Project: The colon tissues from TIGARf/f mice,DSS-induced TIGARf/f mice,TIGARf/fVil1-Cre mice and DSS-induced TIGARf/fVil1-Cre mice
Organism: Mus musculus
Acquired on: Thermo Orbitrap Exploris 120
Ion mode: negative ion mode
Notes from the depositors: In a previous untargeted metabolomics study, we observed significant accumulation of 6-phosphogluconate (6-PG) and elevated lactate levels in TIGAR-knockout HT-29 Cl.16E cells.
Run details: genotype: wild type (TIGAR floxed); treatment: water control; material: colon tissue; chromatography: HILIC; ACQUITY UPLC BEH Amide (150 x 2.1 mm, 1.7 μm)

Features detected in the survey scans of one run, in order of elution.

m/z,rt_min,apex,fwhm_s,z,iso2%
351.217,1.69,3.9e5,3,1,-
95.025,1.69,2.3e5,3,-,-
373.101,1.69,1.7e5,4,-,-
323.076,1.69,1.4e5,2,-,-
785.533,1.69,1.2e5,13,-,-
239.031,1.70,2.6e5,3,-,-
299.259,1.70,2.4e5,2,-,-
307.998,1.71,1.4e5,39,-,-
804.518,1.71,1.2e5,4,-,-
407.256,1.71,2.4e5,8,-,-
229.062,1.72,2.1e5,5,-,-
115.076,1.73,5.0e5,2,-,-
197.079,1.73,1.4e5,2,-,-
239.165,1.73,1.4e5,10,-,-
124.002,1.75,2.2e5,27,-,-
354.243,1.76,1.2e5,7,-,-
185.118,1.76,2.8e5,3,-,-
271.228,1.78,5.9e5,2,1,-
351.217,1.79,2.9e5,2,-,-
333.207,1.79,1.7e5,3,1,-
758.535,1.79,1.1e5,6,-,-
240.015,1.80,1.2e5,6,-,-
228.078,1.81,1.3e5,7,-,-
675.133,1.82,1.9e5,8,1,-
297.135,1.82,1.6e5,3,-,-
480.985,1.83,1.3e5,34,-,-
209.155,1.84,8.9e5,8,1,-
305.078,1.84,3.7e5,12,-,-
335.148,1.84,2.3e5,7,-,-
253.145,1.85,7.6e5,8,1,-
414.213,1.85,3.0e5,7,-,-
348.275,1.86,2.7e5,3,-,-
435.947,1.86,1.1e5,33,-,-
125.036,1.87,2.1e5,7,-,-
271.940,1.88,3.3e5,47,-,-
177.092,1.88,6.5e5,5,-,-
233.093,1.88,2.7e5,4,1,-
270.207,1.88,2.3e5,2,-,-
259.095,1.89,2.0e5,4,-,-
171.103,1.89,8.0e5,3,1,-
